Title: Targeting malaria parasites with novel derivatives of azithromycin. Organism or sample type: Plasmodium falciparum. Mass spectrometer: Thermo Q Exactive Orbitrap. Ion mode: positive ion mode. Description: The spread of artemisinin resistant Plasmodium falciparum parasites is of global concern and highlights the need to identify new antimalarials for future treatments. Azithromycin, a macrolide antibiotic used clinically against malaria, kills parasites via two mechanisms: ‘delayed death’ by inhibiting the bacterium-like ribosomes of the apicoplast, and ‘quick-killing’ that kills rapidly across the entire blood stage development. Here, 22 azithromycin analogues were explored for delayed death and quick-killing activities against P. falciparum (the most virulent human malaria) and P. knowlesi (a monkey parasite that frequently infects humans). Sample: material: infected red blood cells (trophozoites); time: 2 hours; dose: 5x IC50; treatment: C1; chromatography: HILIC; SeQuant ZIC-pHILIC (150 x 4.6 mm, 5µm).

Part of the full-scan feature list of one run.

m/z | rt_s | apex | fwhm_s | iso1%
928.755 | 564 | 4.7e4 | 5 | -
748.329 | 564 | 4.5e4 | 12 | -
302.565 | 564 | 3.8e4 | 15 | -
88.076 | 564 | 3.6e4 | 11 | -
698.791 | 565 | 4.2e4 | 17 | -
130.123 | 565 | 3.5e4 | 39 | -
212.068 | 565 | 3.4e4 | 17 | -
760.792 | 565 | 3.4e4 | 8 | -
340.831 | 565 | 2.6e4 | 6 | -
212.121 | 566 | 1.5e5 | 18 | -
340.203 | 566 | 5.2e4 | 15 | -
441.253 | 566 | 4.1e4 | 6 | -
1209.731 | 566 | 3.9e4 | 11 | -
958.284 | 566 | 3.7e4 | 8 | -
187.144 | 566 | 3.4e4 | 5 | -
145.142 | 566 | 3.3e4 | 10 | -
128.970 | 566 | 2.6e4 | 7 | -
592.798 | 567 | 6.5e4 | 4 | -
423.314 | 567 | 5.4e4 | 21 | -
948.768 | 567 | 5.3e4 | 11 | -
227.139 | 567 | 3.7e4 | 10 | -
373.233 | 568 | 1.5e5 | 57 | -
344.200 | 568 | 6.5e4 | 15 | -
205.118 | 568 | 6.2e4 | 16 | -
885.297 | 568 | 6.2e4 | 7 | -
250.118 | 568 | 5.5e4 | 22 | -
132.066 | 568 | 4.4e4 | 9 | -
226.180 | 568 | 5.7e4 | 11 | -
340.315 | 568 | 4.1e4 | 43 | -
312.217 | 568 | 4.1e4 | 8 | -
212.623 | 568 | 4.0e4 | 8 | -
227.152 | 569 | 5.8e4 | 61 | -
173.080 | 569 | 4.1e4 | 7 | -
423.235 | 569 | 3.9e4 | 17 | -
313.143 | 569 | 2.8e4 | 12 | -
694.848 | 570 | 1.5e5 | 167 | -
172.170 | 570 | 8.6e4 | 158 | -
329.006 | 570 | 4.3e4 | 9 | -
304.248 | 570 | 3.8e4 | 9 | -
327.008 | 570 | 3.7e4 | 13 | -
526.373 | 570 | 3.5e4 | 5 | -
277.731 | 570 | 3.5e4 | 6 | -
95.060 | 570 | 3.5e4 | 5 | -
706.341 | 570 | 3.4e4 | 17 | -
227.156 | 570 | 3.2e4 | 13 | -
727.820 | 571 | 1.0e5 | 31 | -
937.775 | 571 | 9.2e4 | 24 | -
212.033 | 571 | 5.3e4 | 5 | -
296.052 | 571 | 3.1e4 | 10 | -
332.316 | 571 | 3.0e4 | 41 | -
497.856 | 571 | 2.7e4 | 8 | -
165.055 | 571 | 2.4e4 | 23 | -
1095.250 | 572 | 4.9e4 | 8 | -
340.328 | 572 | 4.4e4 | 10 | -
166.975 | 572 | 4.0e4 | 18 | -
990.755 | 573 | 6.4e4 | 12 | -
1000.275 | 573 | 4.6e4 | 10 | -
227.213 | 573 | 3.1e4 | 10 | -
423.815 | 573 | 3.1e4 | 7 | -
530.829 | 574 | 4.0e4 | 7 | -
770.313 | 574 | 4.0e4 | 8 | -
210.197 | 574 | 3.5e4 | 12 | -
633.347 | 574 | 2.8e4 | 8 | -
360.255 | 575 | 3.8e4 | 10 | -
658.774 | 576 | 8.3e4 | 95 | -
495.884 | 576 | 6.7e4 | 4 | -
400.219 | 576 | 6.0e4 | 11 | -
1189.723 | 576 | 5.3e4 | 20 | -
227.131 | 576 | 3.2e4 | 8 | -
717.832 | 577 | 5.1e4 | 5 | -
286.176 | 577 | 4.5e4 | 13 | -
1011.765 | 577 | 3.6e4 | 7 | -
212.129 | 577 | 3.0e4 | 11 | -
843.302 | 578 | 5.6e4 | 10 | -
167.053 | 578 | 3.7e4 | 6 | -
123.055 | 578 | 3.4e4 | 22 | -
633.850 | 578 | 2.9e4 | 8 | -
100.112 | 579 | 7.4e4 | 11 | -
801.312 | 579 | 4.5e4 | 7 | 80
130.958 | 579 | 3.6e4 | 29 | -
561.241 | 579 | 3.4e4 | 9 | -
439.180 | 580 | 7.9e4 | 12 | -
612.837 | 580 | 4.8e4 | 10 | -
969.776 | 580 | 4.5e4 | 19 | -
187.144 | 580 | 3.9e4 | 8 | -
268.191 | 581 | 9.7e4 | 42 | -
502.675 | 582 | 7.1e4 | 6 | -
148.039 | 582 | 5.5e4 | 30 | -
118.122 | 582 | 3.4e4 | 6 | -
200.098 | 583 | 1.5e5 | 10 | -
177.127 | 583 | 7.9e4 | 115 | -
185.042 | 583 | 7.8e4 | 10 | -
319.140 | 583 | 6.0e4 | 19 | -
452.360 | 583 | 5.1e4 | 9 | -
294.154 | 583 | 4.2e4 | 5 | -
1242.702 | 583 | 4.1e4 | 8 | -
927.285 | 583 | 2.3e4 | 11 | -
120.081 | 584 | 1.5e5 | 18 | -
188.068 | 584 | 8.3e4 | 11 | -
212.068 | 584 | 4.0e4 | 8 | -
150.027 | 584 | 3.7e4 | 14 | -
1021.757 | 585 | 7.4e4 | 9 | -
698.539 | 585 | 3.6e4 | 8 | -
1063.748 | 586 | 7.5e4 | 6 | -
1178.729 | 586 | 5.2e4 | 14 | -
208.939 | 586 | 4.4e4 | 9 | -
769.810 | 587 | 1.0e5 | 6 | -
184.118 | 587 | 5.4e4 | 10 | -
99.091 | 587 | 2.3e4 | 13 | -
560.739 | 588 | 9.7e4 | 6 | -
738.622 | 588 | 4.8e4 | 11 | -
210.196 | 588 | 2.4e4 | 8 | -
100.112 | 589 | 9.2e4 | 31 | -
453.409 | 589 | 6.2e4 | 26 | -
239.065 | 589 | 6.1e4 | 6 | -
235.689 | 589 | 5.5e4 | 7 | -
453.239 | 589 | 3.3e4 | 6 | -
665.822 | 589 | 2.4e4 | 5 | -
187.144 | 589 | 2.3e4 | 9 | -
475.290 | 589 | 2.3e4 | 38 | -
570.848 | 589 | 1.2e5 | 161 | -
464.334 | 589 | 8.8e4 | 6 | -
160.031 | 589 | 8.4e4 | 12 | -
212.061 | 589 | 6.0e4 | 6 | -
864.786 | 589 | 4.4e4 | 9 | -
212.122 | 589 | 4.4e4 | 5 | -
517.866 | 589 | 3.6e4 | 15 | -
234.930 | 589 | 2.6e4 | 22 | -
172.097 | 589 | 2.3e4 | 10 | -
1014.835 | 589 | 2.3e4 | 13 | -
182.104 | 590 | 1.2e5 | 11 | -
391.284 | 591 | 1.1e5 | 169 | -
138.043 | 591 | 8.0e4 | 10 | -
979.764 | 591 | 6.9e4 | 10 | -
330.185 | 591 | 4.1e4 | 11 | -
128.970 | 591 | 3.2e4 | 13 | -
295.066 | 591 | 2.9e4 | 8 | -
915.792 | 592 | 9.0e4 | 25 | -
114.091 | 592 | 5.9e4 | 12 | -
213.123 | 592 | 5.1e4 | 12 | -
759.320 | 592 | 5.0e4 | 10 | -
709.902 | 592 | 4.3e4 | 9 | -
116.107 | 592 | 4.3e4 | 8 | -
360.255 | 592 | 4.1e4 | 14 | -
212.067 | 593 | 5.5e4 | 7 | -
340.203 | 593 | 5.4e4 | 7 | -
262.165 | 593 | 5.3e4 | 11 | -
199.169 | 593 | 5.2e4 | 5 | -
352.754 | 593 | 5.1e4 | 9 | -
521.761 | 593 | 2.6e4 | 8 | -
183.065 | 593 | 2.6e4 | 21 | -
398.884 | 593 | 2.5e4 | 4 | -
239.146 | 594 | 9.4e4 | 7 | -
727.819 | 594 | 8.7e4 | 18 | -
477.332 | 594 | 8.3e4 | 18 | -
212.078 | 594 | 8.1e4 | 13 | -
340.180 | 594 | 5.7e4 | 7 | -
88.076 | 594 | 5.3e4 | 12 | -
167.053 | 594 | 2.6e4 | 11 | -
212.138 | 594 | 2.3e4 | 6 | -
212.129 | 595 | 9.0e4 | 7 | -
340.327 | 595 | 6.4e4 | 10 | -
633.850 | 595 | 4.6e4 | 9 | -
348.773 | 595 | 4.2e4 | 11 | -
351.273 | 595 | 2.5e4 | 10 | -
678.904 | 595 | 2.4e4 | 6 | -
703.499 | 596 | 4.3e4 | 15 | -
137.081 | 597 | 6.0e4 | 10 | -
1074.737 | 597 | 4.1e4 | 12 | -
118.050 | 597 | 2.6e4 | 10 | -
233.624 | 597 | 2.6e4 | 10 | -
832.311 | 597 | 2.3e4 | 17 | -
822.793 | 598 | 6.9e4 | 17 | -
435.332 | 598 | 4.3e4 | 9 | -
151.096 | 598 | 4.2e4 | 17 | -
793.885 | 599 | 6.0e4 | 7 | -
393.864 | 599 | 4.8e4 | 6 | -
698.544 | 599 | 2.5e4 | 9 | -
342.266 | 599 | 2.3e4 | 24 | -
358.893 | 600 | 8.1e4 | 52 | -
231.134 | 600 | 2.4e4 | 18 | -
601.848 | 601 | 7.0e4 | 11 | -
804.879 | 601 | 4.3e4 | 16 | -
235.921 | 601 | 2.4e4 | 8 | -
173.079 | 602 | 5.0e4 | 10 | -
464.836 | 602 | 4.4e4 | 6 | -
790.320 | 602 | 4.1e4 | 9 | -
112.051 | 602 | 3.5e4 | 9 | -
99.092 | 603 | 6.9e4 | 11 | -
88.075 | 603 | 4.5e4 | 7 | -
1105.741 | 603 | 4.1e4 | 14 | -
145.142 | 603 | 3.7e4 | 5 | -
148.097 | 603 | 3.7e4 | 9 | -
990.757 | 604 | 5.9e4 | 10 | -
340.225 | 604 | 4.6e4 | 9 | -
537.874 | 605 | 9.2e4 | 5 | -
279.134 | 605 | 6.7e4 | 25 | -
486.837 | 605 | 5.9e4 | 31 | -
326.280 | 605 | 4.9e4 | 16 | -
217.068 | 605 | 4.6e4 | 20 | -
